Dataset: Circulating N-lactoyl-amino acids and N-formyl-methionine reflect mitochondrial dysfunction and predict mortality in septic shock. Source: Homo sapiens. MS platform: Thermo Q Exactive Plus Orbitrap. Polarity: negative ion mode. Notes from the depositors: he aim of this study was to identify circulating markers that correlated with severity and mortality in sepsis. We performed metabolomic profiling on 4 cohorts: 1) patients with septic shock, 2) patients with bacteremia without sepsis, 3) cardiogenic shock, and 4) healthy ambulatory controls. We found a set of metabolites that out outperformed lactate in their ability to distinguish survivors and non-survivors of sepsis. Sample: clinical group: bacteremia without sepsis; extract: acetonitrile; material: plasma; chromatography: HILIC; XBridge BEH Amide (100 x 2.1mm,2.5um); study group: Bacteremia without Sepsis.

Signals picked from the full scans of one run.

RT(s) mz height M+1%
390 114.980 5.0e4 -
390 94.005 3.3e4 -
391 274.105 4.2e5 -
391 282.948 4.0e5 -
391 342.998 2.0e5 -
391 322.941 1.6e5 -
391 318.020 1.1e5 -
391 130.087 5.3e4 -
391 454.984 5.2e4 -
391 446.954 4.9e4 -
391 175.018 4.8e4 -
391 238.093 3.8e4 -
391 346.902 3.4e4 -
392 260.873 5.6e5 -
392 358.841 3.3e5 -
392 342.877 2.2e5 -
392 544.736 1.4e5 -
392 120.938 1.3e5 -
392 424.880 9.6e4 -
392 522.754 9.4e4 -
392 394.006 9.0e4 -
392 136.953 8.6e4 -
392 433.002 7.9e4 -
392 382.869 7.8e4 -
392 180.943 7.0e4 -
392 202.941 6.7e4 -
392 100.004 6.4e4 -
392 686.667 5.9e4 -
392 119.976 4.6e4 -
392 119.941 3.4e4 -
392 180.959 2.9e4 -
394 238.892 6.9e5 -
394 97.960 6.4e5 -
394 336.859 5.6e5 -
394 88.988 4.7e5 -
394 79.958 4.0e5 -
394 230.031 3.1e5 -
394 175.937 3.0e5 -
394 456.808 2.7e5 -
394 218.905 2.5e5 -
394 380.823 2.0e5 -
394 402.805 1.9e5 -
394 114.933 1.7e5 -
394 478.790 1.7e5 -
394 411.020 1.7e5 26
394 111.009 1.4e5 -
394 500.771 1.4e5 -
394 232.883 1.2e5 -
394 142.051 1.1e5 -
394 134.916 9.7e4 -
394 598.739 7.8e4 -
394 240.887 7.6e4 -
394 116.983 6.8e4 -
394 312.823 6.4e4 -
394 338.855 6.0e4 -
394 254.866 5.8e4 -
394 95.952 5.0e4 -
394 418.779 4.9e4 -
394 262.869 4.9e4 -
394 396.796 4.3e4 -
394 94.030 4.2e4 -
394 560.710 3.4e4 -
395 173.009 7.2e5 -
395 85.030 3.5e5 -
395 373.010 2.1e5 -
395 331.839 1.2e5 -
395 484.808 1.2e5 -
395 303.083 9.1e4 -
395 143.916 6.9e4 -
395 276.847 6.6e4 -
395 200.986 5.9e4 -
395 288.950 4.7e4 -
395 476.966 4.0e4 -
395 448.841 3.9e4 -
396 194.906 6.9e5 -
396 240.938 2.3e5 -
396 165.041 1.2e5 -
396 195.906 1.1e5 -
396 167.021 1.1e5 -
396 306.910 7.2e4 -
396 82.954 7.1e4 -
396 216.919 7.1e4 -
396 298.922 6.4e4 -
396 224.906 4.8e4 -
396 256.912 4.1e4 -
396 118.918 4.0e4 -
396 358.851 4.0e4 -
396 99.926 4.0e4 -
396 158.935 3.2e4 -
396 115.015 3.1e4 -
396 136.991 3.0e4 -
396 171.103 2.9e4 -
397 172.958 6.9e5 -
397 107.046 2.3e5 -
397 168.078 1.6e5 -
399 391.009 2.8e5 -
399 126.020 3.4e4 -
400 405.028 1.3e5 -
400 175.072 1.2e5 -
401 935.194 2.4e5 -
401 212.075 2.1e5 -
401 87.045 2.0e5 -
401 72.009 1.4e5 -
401 129.056 1.2e5 -
402 157.098 5.7e5 -
402 114.056 5.2e5 -
402 86.025 4.1e5 -
402 291.923 4.1e5 -
402 165.510 4.1e5 -
402 174.041 3.5e5 -
402 347.004 3.5e5 -
402 201.088 3.3e5 -
402 123.545 3.1e5 -
402 173.057 2.8e5 -
402 101.048 2.2e5 -
402 116.035 1.9e5 -
402 261.073 1.8e5 -
402 160.025 1.6e5 -
403 203.104 7.0e5 -
403 663.060 6.6e5 -
403 989.106 6.1e5 -
403 292.101 5.2e5 -
403 244.001 4.6e5 -
403 77.298 4.6e5 -
403 697.016 4.3e5 -
403 168.006 4.2e5 -
403 82.259 4.2e5 -
403 332.027 3.5e5 -
403 203.068 3.4e5 -
403 291.919 3.3e5 -
403 169.977 3.2e5 -
403 87.032 2.6e5 -
403 73.023 2.6e5 -
403 625.114 2.4e5 -
403 88.039 2.1e5 -
403 189.088 2.0e5 -
403 100.041 1.7e5 -
403 87.031 1.2e5 -
404 681.050 7.5e5 -
404 505.040 5.1e5 -
404 369.061 5.1e5 -
404 366.986 4.8e5 -
404 284.033 3.1e5 -
404 86.024 3.0e5 -
404 337.021 3.0e5 -
404 496.045 2.9e5 -
404 311.020 2.3e5 -
404 215.010 2.1e5 -
404 102.020 2.0e5 -
404 157.062 1.8e5 -
404 116.072 1.2e5 -
405 426.998 2.4e5 -
405 973.141 2.2e5 -
405 115.040 1.9e5 -
407 606.160 8.5e4 -
408 73.030 5.4e5 -
409 391.009 3.2e5 16
409 91.030 2.3e5 -
409 397.079 1.4e5 -
409 291.014 1.1e5 -
409 128.035 9.4e4 -
409 98.956 7.7e4 -
409 314.055 7.6e4 -
409 157.994 4.5e4 -
409 158.912 2.7e4 -
410 307.079 4.4e5 10
410 205.036 3.9e5 -
410 74.025 8.4e4 -
410 219.015 6.9e4 -
410 957.175 6.1e4 -
410 90.028 4.7e4 -
410 181.045 4.2e4 -
410 102.056 3.5e4 -
411 433.015 3.2e5 15
411 305.063 1.7e5 -
411 665.086 1.6e5 -
411 117.019 1.2e5 -
411 627.139 1.2e5 -
411 687.068 1.0e5 28
411 703.033 9.0e4 -
411 649.121 7.7e4 -
411 209.030 7.6e4 -
411 227.087 7.0e4 -
411 519.040 5.8e4 -
411 255.060 5.3e4 -
411 145.014 4.8e4 -
411 285.132 4.3e4 -
411 149.055 3.8e4 -
411 541.024 3.5e4 -
411 706.044 2.9e4 -
411 207.015 2.7e4 -
412 449.153 6.8e5 19
412 190.036 3.4e5 -
412 97.041 3.3e5 -
412 88.988 1.7e5 -
412 272.072 1.4e5 -
412 112.052 1.2e5 -
412 407.090 9.0e4 -
412 143.035 4.9e4 -
412 235.046 3.5e4 -
